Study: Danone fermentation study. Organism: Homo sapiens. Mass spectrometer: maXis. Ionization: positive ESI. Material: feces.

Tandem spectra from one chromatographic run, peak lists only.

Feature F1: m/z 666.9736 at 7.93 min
Product m/z,abundance %
665.435,100
365.136,30
666.966,20
267.169,18
272.187,16
279.061,15
357.261,15
664.493,13
665.373,13
293.201,12
327.144,11
582.397,11
333.116,11
389.247,11

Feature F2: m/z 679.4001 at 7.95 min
Product m/z,abundance %
679.402,100
365.134,92
337.105,44
366.141,29
175.132,26
677.429,19
677.380,15
233.173,15
338.107,10
509.427,8
341.189,7
590.870,7
262.182,7
199.131,6

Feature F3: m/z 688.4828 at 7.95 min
Product m/z,abundance %
117.091,100
688.474,72
175.131,53
497.263,53
244.173,49
479.261,47
481.206,40
187.122,38
685.474,38
116.079,33
125.000,32
233.173,32
531.398,32
215.143,30

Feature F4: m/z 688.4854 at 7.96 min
Product m/z,abundance %
186.125,100
117.091,84
175.130,68
479.259,62
233.176,46
685.476,40
251.129,38
685.409,38
337.099,37
197.012,35
349.186,35
99.079,32
273.190,30
480.256,27

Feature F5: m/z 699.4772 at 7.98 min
Product m/z,abundance %
699.476,100
697.006,17
697.504,16
117.089,13
291.210,5
233.177,4
81.033,4
215.146,4
505.326,4
459.314,4
244.166,4
332.228,3
233.237,3
175.135,3

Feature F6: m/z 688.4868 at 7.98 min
Product m/z,abundance %
117.091,100
186.125,69
244.168,60
175.131,46
479.264,36
233.178,35
81.031,31
686.495,28
115.071,26
99.080,26
497.270,23
215.147,18
407.295,18
274.697,18

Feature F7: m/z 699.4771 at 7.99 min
Product m/z,abundance %
699.481,100
696.999,12
697.509,11
117.092,8
215.147,5
244.170,5
273.189,5
175.131,4
186.125,4
233.173,3
696.475,3
621.408,3
505.335,3
340.741,2

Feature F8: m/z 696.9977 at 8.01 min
Product m/z,abundance %
117.091,100
696.998,76
175.134,42
447.296,38
215.144,33
688.483,33
331.223,32
244.171,29
99.082,26
679.457,24
505.331,19
251.183,19
186.128,19
389.260,18

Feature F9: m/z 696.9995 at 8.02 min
Product m/z,abundance %
117.091,100
696.999,79
244.168,61
233.175,53
302.210,47
175.133,46
688.483,41
695.028,36
99.080,33
389.250,28
273.183,27
447.316,24
331.231,23
234.177,23

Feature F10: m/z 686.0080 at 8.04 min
Product m/z,abundance %
117.090,100
215.149,49
186.126,32
244.164,32
175.133,30
233.177,30
273.186,29
447.294,26
389.254,26
563.370,25
679.466,24
621.418,22
99.083,21
505.338,19

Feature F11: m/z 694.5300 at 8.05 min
Product m/z,abundance %
117.090,100
530.482,61
233.174,60
691.450,49
175.132,46
273.169,39
331.208,39
302.205,38
692.456,36
505.326,32
531.481,31
273.193,30
692.397,30
186.126,28

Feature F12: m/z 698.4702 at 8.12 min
Product m/z,abundance %
698.468,100
384.325,44
695.997,25
665.597,22
401.355,19
115.073,19
173.119,17
696.488,17
385.328,16
243.165,15
695.475,14
349.189,13
355.305,12
215.149,12

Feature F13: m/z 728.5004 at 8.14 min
Product m/z,abundance %
728.500,100
117.089,19
724.965,18
726.524,17
726.027,16
175.134,16
725.498,13
726.172,12
186.122,12
724.397,9
725.833,9
725.408,8
328.759,8
215.146,8

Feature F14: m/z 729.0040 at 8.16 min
Product m/z,abundance %
729.005,100
726.532,16
726.030,15
117.096,14
244.164,12
186.128,11
187.149,9
89.063,7
302.209,7
390.258,7
727.497,6
273.210,6
726.399,6
726.087,6

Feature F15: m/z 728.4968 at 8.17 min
Product m/z,abundance %
728.500,100
726.028,11
726.517,11
273.185,8
117.093,7
724.965,6
725.412,6
175.133,5
233.173,5
331.211,4
717.518,4
725.978,4
215.149,4
563.406,3

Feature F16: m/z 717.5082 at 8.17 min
Product m/z,abundance %
117.089,100
175.134,55
186.124,47
215.140,29
563.363,19
233.179,19
554.470,17
389.253,16
273.198,15
331.218,15
447.291,14
320.734,14
349.264,13
505.330,13

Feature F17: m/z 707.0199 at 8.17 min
Product m/z,abundance %
175.131,100
117.090,98
233.176,56
365.140,41
703.526,29
99.080,25
703.639,24
118.102,22
166.124,22
687.478,20
137.109,19
291.218,18
367.274,18
704.529,17

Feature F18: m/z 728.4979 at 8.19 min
Product m/z,abundance %
728.498,100
726.012,15
726.532,14
117.089,6
186.126,6
175.132,4
447.301,4
725.472,4
115.072,4
302.206,4
244.164,3
87.043,3
724.970,3
724.450,3

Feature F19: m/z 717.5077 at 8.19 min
Product m/z,abundance %
117.090,100
175.130,64
186.123,62
233.173,56
215.146,50
273.186,49
331.228,44
81.031,33
389.253,32
291.221,24
87.042,23
244.163,23
679.464,23
448.295,18

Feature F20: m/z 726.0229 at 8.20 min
Product m/z,abundance %
726.017,100
723.402,53
724.452,53
117.092,48
175.134,34
717.523,34
331.217,32
563.378,32
215.147,30
724.411,28
505.338,27
99.080,23
273.186,22
233.183,21

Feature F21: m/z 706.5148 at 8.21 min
Product m/z,abundance %
117.091,100
175.133,90
204.154,55
291.220,47
365.135,43
233.176,40
703.635,35
262.198,31
157.119,29
195.152,29
703.453,26
703.540,26
99.079,26
703.956,24

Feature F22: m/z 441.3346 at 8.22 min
Product m/z,abundance %
439.359,100
441.341,87
438.498,24
133.102,14
439.521,14
135.113,11
203.178,9
233.146,7
139.107,6
203.130,6
173.136,6
109.096,6
273.190,5
301.216,5

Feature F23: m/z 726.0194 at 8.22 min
Product m/z,abundance %
726.022,100
723.392,78
117.090,64
175.134,63
724.467,57
724.395,46
233.176,42
722.593,36
505.329,28
99.080,28
186.126,25
723.480,23
244.163,22
718.016,22

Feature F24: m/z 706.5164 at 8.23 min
Product m/z,abundance %
117.090,100
233.174,55
175.131,43
137.105,38
108.085,37
703.531,35
702.958,35
262.196,34
87.044,33
204.154,30
101.096,26
291.224,24
166.129,24
157.121,23

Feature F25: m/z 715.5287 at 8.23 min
Product m/z,abundance %
117.091,100
244.165,77
273.187,74
175.132,73
186.123,69
233.174,66
81.032,47
389.246,44
447.310,37
291.217,36
101.095,36
215.145,34
157.123,32
679.459,30

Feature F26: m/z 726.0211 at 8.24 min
Product m/z,abundance %
726.028,100
117.090,98
724.474,98
723.396,77
175.134,43
723.490,38
563.375,37
233.172,33
273.189,33
108.085,31
724.398,31
621.423,30
505.329,27
186.122,26

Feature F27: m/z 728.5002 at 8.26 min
Product m/z,abundance %
728.502,100
726.024,17
726.525,10
186.126,8
725.485,6
117.089,6
175.131,6
447.296,5
563.369,4
679.459,4
621.414,4
215.141,4
505.324,4
725.974,4

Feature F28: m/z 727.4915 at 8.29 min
Product m/z,abundance %
727.492,100
725.017,36
117.092,27
725.500,24
115.072,23
447.296,20
337.109,19
724.474,18
81.032,15
101.098,14
108.087,14
215.148,14
157.110,13
233.179,12

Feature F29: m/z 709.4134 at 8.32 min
Product m/z,abundance %
709.413,100
707.399,36
365.138,9
653.346,6
579.282,5
137.109,4
651.338,4
707.466,4
117.093,3
475.187,3
108.086,3
175.126,3
233.171,3
366.132,3

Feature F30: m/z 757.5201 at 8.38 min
Product m/z,abundance %
757.521,100
755.044,13
755.549,10
117.091,5
244.167,4
186.126,3
273.190,3
621.418,3
563.376,2
175.130,2
505.329,2
302.205,2
747.030,2
746.526,2

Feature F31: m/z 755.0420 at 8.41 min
Product m/z,abundance %
755.044,100
117.090,44
175.133,40
447.296,36
389.258,32
244.166,28
621.419,28
505.331,27
563.377,26
215.150,25
273.188,21
233.176,19
371.243,18
753.060,17

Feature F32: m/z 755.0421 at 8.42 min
Product m/z,abundance %
755.039,100
389.254,28
117.090,23
563.384,22
679.457,20
244.167,20
621.417,19
737.503,18
747.036,16
746.530,16
175.132,16
505.338,16
186.122,15
233.173,14

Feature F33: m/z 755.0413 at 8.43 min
Product m/z,abundance %
755.047,100
505.336,32
447.292,28
117.092,25
679.460,22
175.131,22
621.421,22
157.101,21
244.163,19
331.214,19
99.080,18
747.030,18
389.250,17
101.094,16

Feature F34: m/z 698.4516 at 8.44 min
Product m/z,abundance %
698.452,100
695.974,28
87.044,23
696.480,21
203.126,6
283.264,5
200.119,5
175.139,4
316.197,4
262.172,4
695.503,4
696.432,3
287.191,3
639.536,3

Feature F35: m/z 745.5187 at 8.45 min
Product m/z,abundance %
117.090,100
244.165,77
273.187,57
101.095,55
745.516,45
215.147,45
175.134,44
115.075,44
233.175,44
447.291,44
186.122,42
302.209,41
563.377,40
214.138,30

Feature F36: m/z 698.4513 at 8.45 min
Product m/z,abundance %
698.453,100
695.977,49
87.043,22
696.472,19
283.262,10
696.544,6
287.181,5
415.225,5
200.119,5
229.143,4
695.508,4
652.427,4
101.058,4
319.219,4

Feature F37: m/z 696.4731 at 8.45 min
Product m/z,abundance %
87.045,100
696.478,40
694.004,26
693.495,17
337.107,16
258.151,15
261.168,14
175.131,14
693.450,11
241.211,11
316.204,11
171.102,11
400.306,10
691.591,10

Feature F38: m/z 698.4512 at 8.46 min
Product m/z,abundance %
698.449,100
695.979,34
87.043,21
696.471,12
261.172,6
101.063,5
133.084,5
337.115,5
675.455,5
695.529,5
313.206,4
81.035,4
311.301,4
200.127,4

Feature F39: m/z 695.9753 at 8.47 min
Product m/z,abundance %
695.979,100
87.044,84
693.999,49
693.495,44
200.119,39
115.074,36
692.442,29
215.147,25
337.111,25
675.458,23
694.452,23
650.434,19
383.332,18
693.950,18

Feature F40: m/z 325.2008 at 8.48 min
Product m/z,abundance %
325.197,100
284.303,13
323.176,6
210.883,4
243.983,3
102.096,3
117.979,3
158.958,3
156.984,3
257.174,3
183.100,3
280.909,3
122.108,2
139.985,2

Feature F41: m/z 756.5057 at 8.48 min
Product m/z,abundance %
756.514,100
215.147,17
754.530,16
754.029,14
445.232,13
175.132,10
302.205,9
753.542,9
117.091,8
185.119,7
561.353,7
244.168,7
99.082,7
331.215,7

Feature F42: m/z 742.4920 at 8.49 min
Product m/z,abundance %
742.497,100
115.075,22
737.504,17
117.090,16
740.521,15
505.334,14
740.007,13
248.165,12
739.579,12
447.292,11
175.136,10
621.416,10
255.147,10
233.179,9

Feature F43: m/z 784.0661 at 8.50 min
Product m/z,abundance %
784.060,100
117.090,44
175.130,42
780.469,32
781.576,30
781.457,26
775.546,26
780.528,22
781.509,22
337.106,19
782.088,18
782.521,18
389.256,17
502.264,16

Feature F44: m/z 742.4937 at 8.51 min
Product m/z,abundance %
742.496,100
740.028,34
115.074,27
740.525,25
87.043,18
117.090,16
505.336,16
243.158,15
101.098,14
175.132,14
233.174,13
99.082,13
680.467,13
720.008,12

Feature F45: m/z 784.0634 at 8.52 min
Product m/z,abundance %
784.067,100
117.090,39
781.584,36
233.174,23
175.136,22
244.169,22
81.031,19
621.418,18
447.294,18
679.450,16
260.240,15
505.340,14
776.072,14
780.515,14

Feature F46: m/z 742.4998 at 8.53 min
Product m/z,abundance %
742.499,100
87.043,24
740.519,23
740.030,20
175.136,16
739.511,14
739.574,13
563.387,11
447.303,10
117.094,10
429.379,9
621.410,8
738.509,8
273.183,8

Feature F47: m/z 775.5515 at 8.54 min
Product m/z,abundance %
117.090,100
175.134,87
244.164,58
215.146,55
186.123,47
233.174,44
302.205,32
505.343,32
389.249,26
447.292,26
773.581,23
101.097,22
115.075,20
184.072,20

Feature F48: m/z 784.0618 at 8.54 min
Product m/z,abundance %
784.059,100
117.089,42
273.189,27
389.249,25
781.586,23
244.167,18
175.132,18
260.234,17
750.588,17
99.079,13
186.127,13
621.426,12
505.331,12
738.503,12

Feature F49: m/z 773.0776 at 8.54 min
Product m/z,abundance %
117.091,100
175.133,45
273.187,37
186.124,32
244.163,32
215.144,30
447.292,22
99.082,21
389.253,20
101.094,19
563.367,16
505.336,16
302.210,16
176.135,14

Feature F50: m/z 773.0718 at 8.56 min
Product m/z,abundance %
117.091,100
186.125,55
244.167,54
175.133,52
273.186,50
233.173,46
505.337,43
215.146,43
389.253,39
679.456,38
563.374,29
99.078,28
115.075,27
157.104,27

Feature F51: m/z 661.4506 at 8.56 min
Product m/z,abundance %
661.451,100
659.474,16
206.138,12
658.972,10
157.122,10
337.105,10
215.165,9
659.541,9
87.047,8
169.125,8
659.019,7
658.390,7
177.120,7
82.033,6

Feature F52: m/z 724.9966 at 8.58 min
Product m/z,abundance %
87.044,100
724.998,63
117.090,50
175.132,41
722.523,23
204.159,20
115.074,18
337.102,16
203.129,16
137.109,15
157.121,15
101.093,15
721.522,14
723.025,14

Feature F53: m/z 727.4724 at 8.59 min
Product m/z,abundance %
727.474,100
724.996,29
725.495,29
87.043,21
175.132,16
117.092,14
115.075,9
137.106,7
81.032,6
233.171,6
108.087,6
200.122,5
291.218,5
229.145,5

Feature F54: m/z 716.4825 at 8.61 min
Product m/z,abundance %
87.044,100
200.124,37
203.128,29
258.167,26
713.565,19
88.047,19
117.090,18
713.980,17
175.135,17
261.170,16
233.172,15
554.488,14
81.032,13
284.705,12

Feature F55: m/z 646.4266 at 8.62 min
Product m/z,abundance %
646.432,100
337.103,91
99.081,29
644.443,23
643.950,17
206.138,17
643.473,13
157.115,10
603.404,9
331.252,9
333.299,8
644.518,8
237.193,8
415.214,8

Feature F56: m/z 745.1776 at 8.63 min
Product m/z,abundance %
745.181,100
743.188,36
743.533,30
175.132,13
389.254,10
737.511,9
742.497,8
621.419,8
81.032,8
679.461,8
525.349,7
742.989,7
99.080,6
622.420,6

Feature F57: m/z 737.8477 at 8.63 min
Product m/z,abundance %
679.461,100
496.333,75
117.090,69
735.454,64
215.146,60
621.420,53
505.335,51
244.166,50
233.175,48
409.266,47
467.306,46
115.074,45
389.249,44
555.383,44

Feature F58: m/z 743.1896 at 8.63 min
Product m/z,abundance %
743.200,100
117.091,81
447.292,73
233.175,66
737.499,66
741.540,46
739.563,45
186.122,44
157.122,43
505.330,43
741.486,43
680.460,41
389.254,38
661.451,38

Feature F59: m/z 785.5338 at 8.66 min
Product m/z,abundance %
785.536,100
175.130,16
505.336,13
233.175,13
117.089,12
563.383,12
783.052,11
621.413,11
99.080,10
783.551,10
302.209,9
781.580,9
679.456,9
157.124,8

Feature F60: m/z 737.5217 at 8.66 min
Product m/z,abundance %
117.090,100
438.289,99
735.449,73
447.289,64
233.175,48
409.269,48
496.328,46
679.457,46
563.377,46
99.080,41
496.832,40
467.314,36
101.092,35
554.876,34
